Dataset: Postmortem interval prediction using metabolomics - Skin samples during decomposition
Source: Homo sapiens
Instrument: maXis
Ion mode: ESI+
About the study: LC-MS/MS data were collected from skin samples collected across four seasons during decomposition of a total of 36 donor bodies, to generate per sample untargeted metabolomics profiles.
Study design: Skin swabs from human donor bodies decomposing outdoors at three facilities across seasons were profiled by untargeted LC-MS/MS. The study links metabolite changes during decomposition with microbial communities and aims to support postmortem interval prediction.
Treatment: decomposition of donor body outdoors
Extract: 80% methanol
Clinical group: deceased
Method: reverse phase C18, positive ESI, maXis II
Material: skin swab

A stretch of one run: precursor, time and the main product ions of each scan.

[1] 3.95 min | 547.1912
#m/e RelativeIntensity
170.062 91
206.072 87
215.088 89
233.072 333
261.102 97
291.159 83
308.118 94
337.104 999
338.111 201
545.290 112

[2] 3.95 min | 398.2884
#m/e RelativeIntensity
123.080 88
172.101 88
172.136 81
175.105 92
225.141 95
273.111 82
339.147 89
363.260 83
365.191 121
398.287 999

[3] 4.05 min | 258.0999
#m/e RelativeIntensity
105.035 436
163.077 951
164.078 999
165.078 238
178.999 290
197.010 376
209.055 182
215.024 548
239.129 259
240.133 412

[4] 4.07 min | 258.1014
#m/e RelativeIntensity
103.071 158
105.032 341
131.084 162
160.983 181
163.056 475
163.077 903
164.080 999
165.086 211
239.162 175
240.130 173

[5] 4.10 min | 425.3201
#m/e RelativeIntensity
117.090 98
169.075 101
170.151 999
171.121 120
171.141 110
408.254 356
408.289 598
409.292 260
423.175 150
423.202 95

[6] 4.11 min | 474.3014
#m/e RelativeIntensity
105.033 24
117.091 41
163.075 239
233.078 10
239.128 207
261.111 27
262.111 10
305.151 11
474.301 999

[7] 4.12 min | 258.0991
#m/e RelativeIntensity
105.031 300
106.037 230
160.974 277
163.076 902
164.075 453
178.999 242
197.010 610
215.025 999
240.100 269
240.129 457

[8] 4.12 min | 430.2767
#m/e RelativeIntensity
123.080 203
163.083 162
171.099 203
227.131 939
243.130 193
270.121 168
413.216 640
428.232 182
428.250 216
430.282 999

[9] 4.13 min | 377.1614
#m/e RelativeIntensity
105.035 92
160.985 233
179.000 87
197.008 300
197.082 113
214.993 87
215.020 145
258.101 999
277.079 114
295.080 410

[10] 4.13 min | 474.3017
#m/e RelativeIntensity
105.036 19
117.092 105
163.022 31
163.074 635
239.082 57
239.127 575
261.109 75
262.113 59
474.303 999

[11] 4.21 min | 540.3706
#m/e RelativeIntensity
133.089 157
170.151 999
171.156 149
177.110 200
206.131 113
211.095 120
331.051 134
414.262 115
503.345 112
540.372 919

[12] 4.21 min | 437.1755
#m/e RelativeIntensity
189.121 75
211.097 84
217.092 77
303.099 81
377.145 150
425.494 78
435.160 77
435.224 98
435.273 134
437.173 999

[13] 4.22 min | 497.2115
#m/e RelativeIntensity
133.080 55
173.099 57
197.079 60
259.057 63
259.095 322
261.108 999
262.120 97
275.181 48
495.254 48
497.208 160

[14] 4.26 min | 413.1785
#m/e RelativeIntensity
115.037 343
149.058 596
193.084 511
203.091 999
297.170 252
307.088 274
307.118 309
308.102 300
351.142 243
379.201 240

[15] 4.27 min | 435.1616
#m/e RelativeIntensity
189.104 116
227.126 301
235.135 142
245.137 719
246.140 108
377.170 79
397.218 97
415.230 165
416.230 104
435.162 999

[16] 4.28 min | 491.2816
#m/e RelativeIntensity
215.107 65
227.126 139
235.129 63
261.112 83
282.144 57
331.145 57
375.183 59
441.091 63
471.241 86
491.287 999

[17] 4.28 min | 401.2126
#m/e RelativeIntensity
89.035 76
149.059 74
183.152 57
247.087 65
261.148 79
313.138 56
385.231 62
399.140 94
399.273 82
401.213 999

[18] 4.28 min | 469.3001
#m/e RelativeIntensity
95.087 112
143.083 94
143.107 166
233.078 336
244.134 98
246.075 114
259.088 259
261.107 999
262.106 213
467.220 100

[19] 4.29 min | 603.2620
#m/e RelativeIntensity
177.109 56
193.059 49
239.107 49
259.099 225
261.054 72
261.114 133
343.168 66
365.132 999
366.132 216
367.146 54

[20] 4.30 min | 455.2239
#m/e RelativeIntensity
205.077 368
209.165 353
211.127 323
231.121 308
242.191 303
245.103 394
267.122 999
302.066 308
401.187 394
453.178 313

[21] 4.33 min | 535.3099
#m/e RelativeIntensity
166.045 70
177.985 86
261.111 116
297.139 65
325.206 120
347.154 77
411.740 74
533.271 121
533.311 132
535.306 999

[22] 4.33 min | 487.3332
#m/e RelativeIntensity
97.064 64
130.013 61
148.064 108
173.143 62
183.095 65
261.113 87
277.143 64
288.047 61
359.177 69
487.334 999

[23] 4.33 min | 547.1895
#m/e RelativeIntensity
233.086 196
234.072 47
261.091 64
309.154 47
333.205 75
337.031 50
337.105 999
338.017 47
338.109 455
545.325 75

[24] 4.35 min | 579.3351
#m/e RelativeIntensity
261.098 123
337.105 107
338.104 119
339.107 57
461.186 94
461.214 93
521.194 85
521.235 143
577.345 84
579.329 999

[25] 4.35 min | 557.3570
#m/e RelativeIntensity
121.068 160
133.087 282
143.104 999
211.134 320
221.138 129
275.196 211
523.288 135
539.300 133
554.327 236
555.362 280

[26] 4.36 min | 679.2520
#m/e RelativeIntensity
81.033 73
105.068 85
337.057 115
337.103 705
338.075 60
338.110 131
365.137 999
366.140 215
367.214 60
369.196 50

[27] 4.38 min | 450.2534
#m/e RelativeIntensity
90.061 649
203.094 641
229.077 641
239.129 545
245.139 492
267.054 619
274.096 522
334.020 522
415.241 947
450.258 999

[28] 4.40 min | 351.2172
#m/e RelativeIntensity
91.051 790
102.052 670
105.033 714
108.071 593
123.117 658
196.089 648
204.009 637
235.178 724
236.085 670
349.207 999

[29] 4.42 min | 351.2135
#m/e RelativeIntensity
137.099 179
159.099 188
261.153 233
267.100 185
317.196 191
333.187 558
349.160 260
349.194 999
349.231 179
351.209 996

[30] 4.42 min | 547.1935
#m/e RelativeIntensity
110.095 31
233.078 178
261.106 57
269.154 30
307.226 32
335.185 34
337.020 66
337.105 999
338.106 207
339.081 34

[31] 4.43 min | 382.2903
#m/e RelativeIntensity
155.143 66
184.070 70
185.112 61
226.189 82
254.174 632
254.212 61
255.180 310
263.080 66
267.121 82
382.293 999

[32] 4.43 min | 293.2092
#m/e RelativeIntensity
95.087 276
165.128 326
171.111 247
191.095 301
197.098 255
210.113 234
276.219 238
277.215 472
289.037 247
293.205 999

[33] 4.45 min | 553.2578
#m/e RelativeIntensity
98.984 105
149.057 999
150.065 218
163.055 90
270.918 118
299.184 106
315.115 143
359.138 105
382.233 98
551.277 125

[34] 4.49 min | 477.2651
#m/e RelativeIntensity
98.988 999
109.103 224
173.085 269
226.118 238
239.137 479
240.134 234
271.085 328
459.286 230
475.213 311
475.278 259

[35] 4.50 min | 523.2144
#m/e RelativeIntensity
163.084 96
201.124 94
283.106 162
283.148 97
338.102 103
403.178 150
463.195 176
521.279 160
521.362 107
523.214 999

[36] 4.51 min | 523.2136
#m/e RelativeIntensity
98.976 46
198.098 47
201.101 60
201.126 96
233.063 44
343.153 57
403.170 70
463.164 67
521.328 67
523.213 999

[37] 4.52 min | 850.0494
#m/e RelativeIntensity
167.110 131
170.082 104
215.003 107
263.154 114
523.211 119
675.933 121
807.885 141
808.000 999
808.996 290
850.037 435

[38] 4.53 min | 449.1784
#m/e RelativeIntensity
193.093 28
241.142 43
259.140 27
297.161 29
333.098 104
429.234 31
431.259 30
433.299 25
447.249 40
449.173 999

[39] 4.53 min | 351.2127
#m/e RelativeIntensity
101.066 268
109.068 375
184.063 272
214.143 330
219.144 308
286.100 308
307.114 272
349.179 415
349.286 272
351.208 999

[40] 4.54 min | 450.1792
#m/e RelativeIntensity
139.053 840
250.148 731
284.185 731
284.209 853
297.238 804
313.135 719
316.236 767
333.074 706
334.098 999
434.277 755

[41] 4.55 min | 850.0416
#m/e RelativeIntensity
125.057 125
169.083 136
177.085 204
235.141 167
237.158 118
655.974 124
807.848 197
807.931 206
808.000 999
850.047 363

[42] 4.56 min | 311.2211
#m/e RelativeIntensity
105.024 485
105.074 471
127.102 621
189.082 457
193.124 521
277.209 657
292.204 492
293.208 999
295.224 763
309.206 578

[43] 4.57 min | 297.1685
#m/e RelativeIntensity
99.080 218
109.105 163
163.071 999
175.136 130
257.247 134
260.209 132
279.141 138
279.233 132
295.188 152
295.234 211

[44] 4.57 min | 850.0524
#m/e RelativeIntensity
123.069 152
159.081 163
177.090 142
222.127 209
319.939 141
451.962 152
675.954 154
807.917 349
807.995 999
809.001 376

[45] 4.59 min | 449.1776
#m/e RelativeIntensity
89.061 162
149.024 438
149.061 999
193.088 376
194.093 176
237.080 291
241.134 126
341.103 258
429.243 140
449.179 398

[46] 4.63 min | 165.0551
#m/e RelativeIntensity
121.018 999
125.984 353

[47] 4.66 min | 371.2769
#m/e RelativeIntensity
95.089 253
99.083 257
111.109 305
130.039 313
261.209 369
279.227 654
353.270 999
354.265 694
369.157 281
369.234 345

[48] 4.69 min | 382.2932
#m/e RelativeIntensity
98.092 209
130.044 611
131.090 218
148.060 379
150.052 221
191.112 224
250.180 227
380.236 197
380.266 253
382.291 999

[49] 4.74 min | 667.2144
#m/e RelativeIntensity
227.146 401
273.105 349
323.183 299
337.080 723
337.103 598
338.107 375
351.206 500
353.101 999
369.167 363
609.257 351

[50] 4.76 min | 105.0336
#m/e RelativeIntensity
104.989 80
105.008 159
105.035 999

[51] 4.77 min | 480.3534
#m/e RelativeIntensity
198.185 999
199.189 117
233.081 34
480.356 455

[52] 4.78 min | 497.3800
#m/e RelativeIntensity
198.185 999
199.190 159
200.176 30
261.108 203
480.238 32
480.354 966
481.360 292

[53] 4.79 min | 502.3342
#m/e RelativeIntensity
115.064 26
148.089 29
215.173 27
261.111 110
262.110 42
275.117 26
295.172 26
305.167 36
484.254 27
502.334 999

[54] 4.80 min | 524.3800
#m/e RelativeIntensity
139.108 33
198.186 999
199.183 81
241.185 51
281.211 36
314.090 35
337.111 36
370.250 61
522.381 50
524.375 612

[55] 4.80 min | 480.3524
#m/e RelativeIntensity
152.112 267
153.092 300
169.037 254
169.142 267
198.184 999
199.194 262
223.128 254
226.229 258
242.182 254
480.347 910

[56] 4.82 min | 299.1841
#m/e RelativeIntensity
79.047 90
105.035 99
123.106 81
257.235 135
275.250 111
279.231 260
280.182 112
280.237 145
281.235 83
299.183 999

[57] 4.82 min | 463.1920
#m/e RelativeIntensity
130.086 45
151.110 45
171.088 51
227.067 47
243.072 73
255.165 102
347.107 96
425.237 46
428.285 51
463.197 999

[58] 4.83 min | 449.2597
#m/e RelativeIntensity
111.086 255
121.040 377
165.133 211
181.117 284
249.066 284
293.198 239
313.166 217
400.069 220
433.266 294
449.262 999

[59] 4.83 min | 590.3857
#m/e RelativeIntensity
150.071 81
170.102 81
171.104 93
227.119 123
228.120 83
229.148 123
337.106 209
349.200 141
351.217 97
590.384 999

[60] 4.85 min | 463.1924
#m/e RelativeIntensity
233.070 78
243.077 92
244.040 91
251.083 129
258.041 85
261.112 94
263.102 80
296.235 102
353.283 88
463.199 999
